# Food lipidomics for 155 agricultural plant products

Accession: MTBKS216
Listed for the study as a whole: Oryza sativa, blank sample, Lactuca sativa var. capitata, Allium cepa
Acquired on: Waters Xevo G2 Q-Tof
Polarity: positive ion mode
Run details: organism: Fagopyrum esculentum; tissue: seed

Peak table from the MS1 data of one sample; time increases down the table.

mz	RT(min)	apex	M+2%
269.139	12.96	7.7e2	-
211.090	12.96	6.5e2	-
228.201	12.97	1.1e3	-
256.149	12.97	6.5e2	-
165.092	12.97	9.8e2	-
200.062	12.97	8.3e2	-
145.089	12.97	7.1e2	-
201.109	12.97	6.8e2	-
255.161	12.98	8.3e2	-
269.177	12.98	6.5e2	-
171.148	12.98	1.5e3	-
267.162	12.98	6.1e2	-
139.049	12.99	7.7e2	-
223.133	12.99	7.6e2	-
103.956	12.99	6.0e2	-
215.123	12.99	7.1e2	-
190.959	12.99	1.6e3	-
229.146	12.99	7.5e2	-
213.150	12.99	6.6e2	-
239.128	13.00	7.6e2	-
239.156	13.00	6.9e2	-
119.091	13.00	7.5e2	-
167.108	13.00	7.3e2	-
187.095	13.00	5.8e2	-
156.080	13.01	5.9e2	-
135.099	13.02	7.6e2	-
201.115	13.02	7.4e2	-
244.159	13.02	6.7e2	-
195.105	13.02	6.2e2	-
139.077	13.02	7.7e2	-
239.133	13.02	6.3e2	-
391.285	13.03	8.9e2	-
153.092	13.03	7.6e2	-
201.110	13.03	7.0e2	-
255.161	13.03	1.0e3	-
197.122	13.03	8.4e2	-
255.125	13.03	7.1e2	-
155.073	13.04	6.6e2	-
271.153	13.04	9.7e2	-
269.135	13.04	9.2e2	-
229.145	13.05	1.1e3	-
288.178	13.05	6.1e2	-
269.141	13.05	7.1e2	-
190.956	13.05	1.4e3	-
157.087	13.05	1.0e3	-
175.092	13.05	6.3e2	-
109.064	13.06	8.6e2	-
267.122	13.06	6.9e2	-
246.171	13.06	8.0e2	-
213.112	13.07	9.8e2	-
274.167	13.07	9.7e2	-
141.092	13.07	7.8e2	-
195.125	13.07	7.5e2	-
223.140	13.07	7.3e2	-
228.198	13.07	1.1e3	-
253.146	13.07	6.8e2	-
166.956	13.07	6.0e2	-
225.111	13.08	1.3e3	-
251.184	13.08	9.1e2	-
171.128	13.08	7.2e2	-
255.157	13.08	1.0e3	-
269.138	13.09	8.6e2	-
125.930	13.09	7.6e2	-
199.094	13.09	7.2e2	-
173.120	13.09	7.0e2	-
183.102	13.09	1.8e3	-
229.146	13.09	9.2e2	-
211.100	13.09	8.8e2	-
139.051	13.09	8.7e2	-
288.181	13.09	7.1e2	-
262.167	13.09	6.0e2	-
185.119	13.09	9.0e2	-
260.150	13.09	9.0e2	-
127.081	13.09	6.0e2	-
187.098	13.10	9.1e2	-
167.105	13.10	8.7e2	-
141.090	13.10	6.7e2	-
318.192	13.10	6.3e2	-
274.165	13.10	1.2e3	-
185.082	13.10	1.0e3	-
255.161	13.10	7.7e2	-
218.138	13.10	6.4e2	-
139.075	13.11	8.6e2	-
267.119	13.11	7.7e2	-
188.960	13.11	1.5e3	-
237.144	13.11	9.7e2	-
153.094	13.11	6.3e2	-
105.955	13.12	1.1e3	-
197.121	13.12	7.8e2	-
171.150	13.12	1.3e3	-
213.148	13.12	1.0e3	-
246.169	13.12	6.5e2	-
151.100	13.13	1.1e3	-
213.111	13.13	9.3e2	-
253.141	13.14	9.1e2	-
271.191	13.15	7.2e2	-
179.105	13.15	6.5e2	-
300.176	13.15	5.9e2	-
269.130	13.16	9.2e2	-
139.073	13.16	6.5e2	-
243.121	13.17	6.8e2	-
251.183	13.17	9.3e2	-
391.284	13.17	6.9e2	-
145.987	13.18	6.8e2	-
229.143	13.19	1.5e3	-
211.096	13.19	1.3e3	-
213.114	13.19	1.1e3	-
181.123	13.19	6.3e2	-
244.155	13.20	9.7e2	-
274.162	13.20	6.3e2	-
195.102	13.20	6.2e2	-
304.178	13.20	7.6e2	-
139.078	13.20	6.8e2	-
246.175	13.21	1.6e3	-
316.212	13.21	6.2e2	-
279.155	13.21	6.2e2	-
239.124	13.23	8.8e2	-
165.127	13.23	6.1e2	-
243.127	13.24	8.3e2	-
185.116	13.24	7.8e2	-
171.153	13.26	8.1e2	-
223.136	13.27	7.8e2	-
185.084	13.27	6.8e2	-
228.198	13.27	1.2e3	-
185.120	13.27	9.1e2	-
228.132	13.27	6.3e2	-
229.145	13.28	1.8e3	-
213.151	13.28	7.8e2	-
272.151	13.28	5.9e2	-
288.183	13.29	1.0e3	-
283.154	13.29	7.3e2	-
262.170	13.29	6.8e2	-
209.119	13.30	1.3e3	-
115.075	13.30	1.2e3	-
243.123	13.30	7.9e2	-
123.085	13.30	7.2e2	-
194.120	13.30	7.0e2	-
153.092	13.32	8.0e2	-
155.072	13.32	6.4e2	-
290.167	13.32	6.0e2	-
228.195	13.32	7.5e2	-
195.103	13.32	7.2e2	-
213.148	13.32	6.5e2	-
183.108	13.33	1.3e3	-
145.989	13.33	8.1e2	-
181.084	13.33	7.8e2	-
279.156	13.33	6.7e2	-
213.116	13.34	1.4e3	-
170.132	13.34	1.4e3	-
253.147	13.35	8.0e2	-
171.152	13.35	7.7e2	-
188.959	13.36	1.5e3	-
171.103	13.36	8.9e2	-
167.108	13.38	1.0e3	-
241.146	13.38	8.4e2	-
195.121	13.38	6.7e2	-
141.093	13.39	9.6e2	-
185.085	13.39	7.4e2	-
269.137	13.39	8.0e2	-
302.157	13.39	7.1e2	-
201.111	13.40	9.6e2	-
241.142	13.40	9.3e2	-
256.160	13.40	7.8e2	-
209.118	13.40	1.1e3	-
207.156	13.40	7.3e2	-
257.133	13.40	6.4e2	-
255.124	13.41	6.3e2	-
101.060	13.41	6.0e2	-
237.151	13.41	6.4e2	-
243.123	13.41	6.2e2	-
229.147	13.42	1.2e3	-
197.120	13.42	1.1e3	-
255.161	13.42	1.0e3	-
246.171	13.42	9.0e2	-
327.186	13.42	6.4e2	-
244.153	13.42	1.1e3	-
245.142	13.42	8.1e2	-
251.128	13.42	7.3e2	-
171.100	13.42	1.1e3	-
288.179	13.43	8.8e2	-
213.147	13.43	7.2e2	-
271.159	13.43	6.2e2	-
239.125	13.44	8.1e2	-
199.098	13.44	6.4e2	-
145.988	13.44	6.9e2	-
201.116	13.45	8.4e2	-
119.091	13.45	7.8e2	-
283.154	13.45	7.3e2	-
195.122	13.45	6.2e2	-
243.124	13.45	8.3e2	-
290.157	13.45	6.3e2	-
179.108	13.45	6.0e2	-
309.164	13.45	5.9e2	-
179.103	13.45	7.3e2	-
134.121	13.45	6.5e2	-
141.090	13.46	6.7e2	-
253.143	13.46	1.4e3	-
211.097	13.46	1.2e3	-
274.166	13.46	1.1e3	-
187.099	13.46	8.0e2	-
